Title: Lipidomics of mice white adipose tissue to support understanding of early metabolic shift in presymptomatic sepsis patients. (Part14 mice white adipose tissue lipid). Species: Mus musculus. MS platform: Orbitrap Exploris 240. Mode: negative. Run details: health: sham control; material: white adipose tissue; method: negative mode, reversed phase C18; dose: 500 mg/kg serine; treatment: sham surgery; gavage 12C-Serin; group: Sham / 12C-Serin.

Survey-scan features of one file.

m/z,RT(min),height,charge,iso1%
780.520,3.17,2.1e5,-,-
508.282,3.17,1.8e5,-,-
731.065,3.17,1.8e5,-,-
343.994,3.17,1.7e5,-,-
397.226,3.17,1.7e5,-,-
732.066,3.17,1.6e5,1,62
500.228,3.17,1.6e5,-,-
706.185,3.17,1.5e5,-,-
310.870,3.17,1.2e5,-,-
427.178,3.17,1.2e5,-,-
446.845,3.17,1.2e5,-,-
319.231,3.17,1.1e5,-,-
316.887,3.17,1.1e5,-,-
602.134,3.17,1.1e5,-,-
205.988,3.17,1.1e5,-,-
764.426,3.17,9.9e4,-,-
759.539,3.17,9.9e4,-,-
1005.500,3.17,9.3e4,1,51
716.142,3.17,9.3e4,-,-
739.109,3.17,9.2e4,-,-
535.181,3.17,9.0e4,-,-
440.223,3.17,8.8e4,-,-
728.445,3.17,8.6e4,-,-
586.184,3.17,8.5e4,-,-
783.553,3.17,8.4e4,-,-
859.570,3.17,8.4e4,1,80
1004.405,3.17,8.1e4,-,-
277.184,3.18,6.4e5,1,19
249.978,3.18,5.5e5,-,-
403.306,3.18,5.4e5,1,18
309.174,3.18,4.6e5,1,16
293.179,3.18,4.2e5,1,16
843.489,3.18,4.1e5,1,46
288.936,3.18,4.0e5,1,19
440.888,3.18,3.7e5,-,-
472.176,3.18,3.3e5,1,21
841.488,3.18,3.2e5,1,73
639.556,3.18,3.1e5,1,33
305.216,3.18,3.1e5,1,28
677.138,3.18,3.0e5,1,28
1470.181,3.18,3.0e5,1,88
840.487,3.18,2.8e5,-,-
523.252,3.18,2.7e5,1,45
353.200,3.18,2.6e5,1,21
790.586,3.18,2.5e5,-,-
738.473,3.18,2.4e5,1,59
609.151,3.18,2.3e5,1,41
781.557,3.18,2.2e5,-,-
1081.904,3.18,2.2e5,1,78
837.491,3.18,2.1e5,1,44
739.566,3.18,2.0e5,1,51
936.418,3.18,2.0e5,1,73
541.166,3.18,1.9e5,-,-
337.205,3.18,1.8e5,-,-
456.861,3.18,1.7e5,-,-
540.164,3.18,1.5e5,-,-
491.359,3.18,1.5e5,1,39
625.124,3.18,1.4e5,-,-
381.231,3.18,1.4e5,-,-
415.115,3.18,1.4e5,-,-
419.110,3.18,1.3e5,-,-
845.402,3.18,1.3e5,-,-
226.966,3.18,1.2e5,-,-
486.228,3.18,1.1e5,-,-
693.113,3.18,1.1e5,-,-
356.923,3.18,1.1e5,-,-
616.203,3.18,1.1e5,-,-
913.389,3.18,1.0e5,1,61
394.891,3.18,1.0e5,-,-
648.154,3.18,9.8e4,-,-
525.187,3.18,9.2e4,-,-
441.253,3.18,9.2e4,-,-
1172.668,3.18,9.1e4,-,-
425.257,3.18,8.6e4,-,-
522.195,3.18,8.4e4,-,-
424.911,3.18,7.9e4,-,-
254.917,3.18,7.8e4,-,-
759.501,3.18,7.8e4,-,-
570.211,3.19,5.3e5,1,36
868.430,3.19,2.4e5,1,51
709.521,3.19,2.3e5,1,46
417.112,3.19,1.8e5,-,-
429.179,3.19,1.4e5,-,-
377.273,3.19,1.4e5,-,-
608.151,3.19,1.2e5,-,-
806.460,3.19,1.1e5,-,-
1469.181,3.19,1.1e5,-,-
378.857,3.19,1.0e5,-,-
446.905,3.19,9.5e4,-,-
603.228,3.19,9.2e4,-,-
959.448,3.19,7.9e4,-,-
326.903,3.19,7.8e4,-,-
479.193,3.19,7.7e4,-,-
519.185,3.19,7.6e4,-,-
371.066,3.21,2.2e5,1,30
597.079,3.21,1.5e5,1,63
248.960,3.21,9.6e4,-,-
462.117,3.21,8.7e4,-,-
417.149,3.21,7.6e4,-,-
859.458,3.22,2.7e5,-,-
857.462,3.22,2.4e5,1,66
299.026,3.22,2.0e5,-,-
861.456,3.22,1.8e5,-,-
863.455,3.22,1.0e5,-,-
519.104,3.22,9.5e4,-,-
407.121,3.22,9.1e4,-,-
462.147,3.22,7.9e4,-,-
442.090,3.23,6.8e5,1,20
486.159,3.23,5.4e5,1,26
480.170,3.23,2.8e5,-,-
452.119,3.23,2.3e5,1,18
443.222,3.23,2.2e5,-,-
505.172,3.23,2.0e5,-,-
560.182,3.23,1.3e5,-,-
502.101,3.23,1.1e5,-,-
400.147,3.23,1.0e5,-,-
522.136,3.24,6.4e5,1,25
410.176,3.24,2.1e5,1,34
239.949,3.24,1.9e5,-,-
516.147,3.24,1.5e5,-,-
545.272,3.24,9.2e4,-,-
357.013,3.24,8.2e4,-,-
463.095,3.25,2.0e5,1,42
674.128,3.26,6.6e5,1,56
665.136,3.26,4.8e5,1,50
567.088,3.26,3.3e5,1,41
593.123,3.26,1.7e5,-,-
494.106,3.26,1.7e5,-,-
365.884,3.26,1.6e5,-,-
729.122,3.26,1.6e5,-,-
594.122,3.26,1.2e5,-,-
203.087,3.27,4.9e5,-,-
737.994,3.27,4.9e5,-,-
704.016,3.27,4.3e5,1,27
625.030,3.27,1.9e5,-,-
916.306,3.27,1.3e5,-,-
489.829,3.27,1.2e5,-,-
699.108,3.27,1.1e5,-,-
887.354,3.27,9.5e4,-,-
697.108,3.27,8.5e4,-,-
668.033,3.28,6.1e5,1,47
449.079,3.28,5.5e5,1,25
598.130,3.28,4.9e5,1,43
720.010,3.28,3.9e5,-,-
1126.187,3.28,3.6e5,1,55
678.061,3.28,3.2e5,1,50
607.136,3.28,3.2e5,1,63
1124.187,3.28,3.2e5,1,90
722.007,3.28,2.4e5,1,29
683.006,3.28,2.3e5,-,-
908.281,3.28,2.3e5,1,50
684.006,3.28,1.9e5,-,-
684.089,3.28,1.3e5,-,-
627.027,3.28,1.3e5,-,-
491.090,3.28,1.2e5,-,-
550.798,3.28,1.2e5,-,-
606.141,3.28,1.1e5,-,-
201.071,3.28,1.0e5,-,-
697.974,3.28,9.9e4,-,-
300.902,3.28,8.9e4,-,-
503.140,3.28,8.5e4,-,-
693.034,3.29,3.9e5,1,58
730.039,3.29,2.6e5,-,-
748.045,3.29,2.5e5,1,49
658.004,3.29,2.4e5,-,-
731.039,3.29,2.1e5,1,60
623.109,3.29,2.0e5,1,55
906.278,3.29,2.0e5,1,79
694.110,3.29,1.7e5,-,-
697.048,3.29,1.6e5,-,-
203.074,3.29,1.4e5,-,-
685.004,3.29,1.4e5,-,-
848.059,3.29,1.2e5,-,-
772.085,3.29,9.2e4,-,-
227.494,3.29,9.1e4,-,-
627.268,3.30,1.2e5,-,-
881.263,3.30,1.0e5,-,-
850.056,3.30,9.1e4,-,-
744.047,3.31,5.6e5,1,58
736.016,3.31,4.6e5,1,62
734.018,3.31,4.0e5,1,59
754.076,3.31,2.1e5,-,-
629.265,3.31,9.0e4,-,-
645.131,3.31,8.2e4,-,-
756.075,3.33,1.0e5,-,-
257.819,3.34,1.5e5,-,-
228.960,3.34,8.0e4,-,-
493.242,3.35,3.0e5,1,27
229.920,3.35,2.5e5,-,-
299.002,3.35,1.9e5,-,-
219.892,3.35,1.7e5,-,-
221.889,3.35,1.6e5,-,-
229.874,3.35,1.5e5,-,-
221.842,3.36,4.9e5,-,-
215.868,3.36,4.2e5,-,-
256.955,3.36,3.8e5,-,-
217.866,3.36,2.8e5,-,-
731.065,3.36,2.5e5,1,67
221.025,3.36,2.5e5,-,-
502.138,3.36,2.2e5,-,-
255.822,3.36,1.7e5,-,-
492.109,3.36,1.5e5,-,-
416.074,3.36,1.5e5,1,20
468.106,3.36,1.4e5,1,21
512.166,3.36,1.3e5,1,34
641.107,3.36,1.1e5,-,-
821.115,3.36,1.1e5,1,73
935.109,3.36,9.1e4,1,81
642.108,3.36,8.5e4,-,-
803.106,3.36,7.8e4,1,69
210.950,3.37,4.5e5,-,-
717.104,3.37,4.3e5,1,57
671.099,3.37,2.8e5,1,69
785.092,3.37,2.4e5,1,69
261.892,3.37,2.0e5,-,-
787.065,3.37,1.8e5,1,67
504.135,3.37,1.4e5,1,27
252.997,3.37,8.5e4,-,-
271.921,3.37,8.4e4,-,-
797.961,3.38,2.2e5,1,54
805.992,3.38,2.0e5,1,72
795.964,3.38,1.9e5,1,77
263.889,3.38,1.4e5,-,-
232.764,3.43,9.5e4,-,-
621.111,3.45,3.7e5,1,53
630.007,3.45,3.4e5,1,43
640.035,3.45,2.6e5,1,48
634.002,3.45,1.2e5,-,-
621.975,3.45,7.8e4,-,-
754.075,3.46,3.9e5,1,54
734.018,3.47,5.8e5,1,64
341.049,3.47,2.4e5,-,-
639.127,3.47,1.2e5,-,-
223.840,3.47,9.5e4,-,-
986.290,3.47,9.5e4,-,-
567.088,3.48,6.4e5,1,45
657.137,3.48,6.1e5,1,62
203.087,3.48,5.3e5,-,-
1276.185,3.48,5.0e5,1,98
593.122,3.48,2.9e5,1,47
769.031,3.48,2.9e5,1,79
814.013,3.48,2.2e5,1,59
589.070,3.48,2.0e5,1,31
773.972,3.48,1.9e5,1,60
795.089,3.48,1.8e5,-,-
203.074,3.48,1.8e5,-,-
798.006,3.48,1.8e5,1,69
770.106,3.48,1.7e5,-,-
956.260,3.48,1.6e5,1,57
502.859,3.48,1.4e5,-,-
796.009,3.48,1.3e5,1,63
762.076,3.48,1.3e5,1,75
701.027,3.48,1.3e5,-,-
771.975,3.48,1.2e5,1,55
420.841,3.48,9.4e4,-,-
985.292,3.48,8.5e4,-,-
683.135,3.48,8.0e4,-,-
265.850,3.48,7.8e4,-,-
966.289,3.48,7.7e4,-,-
759.004,3.49,4.1e5,1,58
699.106,3.49,1.9e5,1,40
824.042,3.49,1.8e5,1,63
700.022,3.49,1.5e5,-,-
771.109,3.49,1.5e5,1,72
702.023,3.49,1.2e5,-,-
703.026,3.49,1.2e5,-,-
721.963,3.49,1.1e5,-,-
806.038,3.49,1.1e5,-,-
595.100,3.49,1.1e5,-,-
201.071,3.49,9.8e4,-,-
303.939,3.50,1.8e5,-,-
204.974,3.50,1.1e5,-,-
346.018,3.50,9.3e4,-,-
201.802,3.50,8.9e4,-,-
313.968,3.51,1.1e5,-,-
430.090,3.54,1.0e5,-,-
432.087,3.54,1.0e5,-,-
207.837,3.55,5.8e5,-,-
759.987,3.55,4.3e5,1,65
795.963,3.55,2.1e5,1,64
225.897,3.55,1.9e5,-,-
770.017,3.55,1.9e5,1,64
671.099,3.56,3.5e5,1,66
741.062,3.56,3.3e5,1,63
785.092,3.56,2.5e5,1,58
797.962,3.56,2.4e5,1,58
707.076,3.56,2.0e5,1,72
681.078,3.60,5.9e5,1,49
700.002,3.60,5.3e5,1,48
689.974,3.60,5.2e5,1,56
693.969,3.60,2.0e5,1,48
710.031,3.60,1.4e5,1,55
714.055,3.60,1.2e5,1,55
681.942,3.60,9.2e4,1,51
679.945,3.60,8.2e4,1,60
209.834,3.61,1.9e5,-,-
305.936,3.61,9.6e4,-,-
418.071,3.62,1.3e5,-,-
446.102,3.62,9.4e4,-,-
444.105,3.62,9.1e4,-,-
621.111,3.63,4.0e5,1,46
630.007,3.63,3.3e5,1,49
640.036,3.63,3.0e5,1,49
634.002,3.63,9.7e4,1,35
205.840,3.71,5.5e5,-,-
231.917,3.71,1.6e5,-,-
834.042,3.75,3.1e5,-,-
850.006,3.75,2.7e5,-,-
867.127,3.75,2.6e5,1,70
854.044,3.75,1.5e5,-,-
831.043,3.76,5.8e5,-,-
869.052,3.76,4.9e5,-,-
709.169,3.76,3.0e5,1,62
797.165,3.76,2.5e5,-,-
843.147,3.76,2.4e5,1,82
826.100,3.76,2.3e5,1,80
800.092,3.76,2.0e5,-,-
843.067,3.76,1.9e5,1,77
201.071,3.76,1.9e5,-,-
816.153,3.76,1.3e5,-,-
746.168,3.77,6.8e5,-,-
747.168,3.77,5.5e5,1,74
806.042,3.77,4.4e5,1,62
203.074,3.77,4.3e5,-,-
878.077,3.77,4.2e5,1,82
841.172,3.77,3.3e5,-,-
849.123,3.77,3.2e5,1,71
896.081,3.77,3.1e5,1,74
763.157,3.77,3.0e5,1,74
227.494,3.77,2.4e5,-,-
771.146,3.77,2.2e5,1,56
886.053,3.77,2.2e5,1,85
507.121,3.77,2.0e5,-,-
1418.268,3.77,2.0e5,1,117
431.104,3.77,1.8e5,-,-
224.027,3.78,6.5e5,-,-
225.025,3.78,5.1e5,-,-
773.143,3.78,4.5e5,1,37
816.071,3.78,4.2e5,1,73
812.101,3.78,3.8e5,1,81
754.178,3.78,3.5e5,-,-
783.096,3.78,3.3e5,1,80
773.069,3.78,2.8e5,1,57
1347.244,3.78,2.4e5,1,113
790.175,3.78,2.4e5,-,-
461.116,3.78,2.0e5,-,-
842.072,3.78,1.7e5,-,-
773.185,3.78,1.7e5,-,-
1455.244,3.78,1.7e5,-,-
445.084,3.78,1.5e5,-,-
815.153,3.78,1.5e5,-,-
1481.243,3.78,1.4e5,-,-
855.048,3.78,1.4e5,1,78
447.064,3.79,4.8e5,1,37
357.014,3.79,2.8e5,-,-
798.166,3.79,1.2e5,-,-
833.041,3.80,4.5e5,-,-
645.130,3.80,3.1e5,-,-
835.044,3.80,2.3e5,-,-
888.051,3.80,1.9e5,-,-
841.071,3.80,1.8e5,-,-
910.094,3.80,1.3e5,-,-
832.044,3.81,3.1e5,-,-
669.121,3.81,2.4e5,-,-
1346.243,3.81,1.8e5,-,-
864.071,3.81,9.0e4,-,-
881.075,3.81,8.4e4,-,-
754.075,3.82,6.3e5,1,70
559.216,3.82,2.2e5,1,42
647.129,3.82,1.8e5,1,50
443.247,3.82,1.6e5,1,46
954.141,3.82,8.0e4,-,-
734.018,3.83,6.0e5,1,52
578.141,3.83,2.7e5,1,49
588.169,3.83,9.1e4,-,-
742.051,3.83,7.8e4,-,-
568.112,3.84,3.3e5,1,37
774.039,3.91,6.8e5,1,66
784.068,3.91,5.8e5,1,59
755.115,3.91,4.4e5,1,60
595.101,3.91,3.7e5,1,59
341.049,3.91,2.2e5,-,-
721.127,3.91,1.1e5,-,-
723.123,3.91,1.0e5,1,43
257.819,3.92,1.6e5,-,-
804.014,3.93,1.0e5,1,59
299.866,3.93,7.6e4,-,-
305.936,3.94,9.8e4,-,-
256.955,3.95,3.6e5,-,-
299.002,3.95,1.9e5,-,-
416.074,3.95,1.3e5,1,22
308.908,3.95,8.7e4,-,-
229.920,3.96,2.3e5,-,-
493.242,3.96,2.3e5,-,-
261.892,3.96,2.2e5,-,-
209.834,3.96,1.9e5,-,-
231.917,3.96,1.8e5,-,-
255.822,3.96,1.6e5,-,-
263.889,3.96,1.4e5,-,-
512.166,3.96,1.1e5,1,30
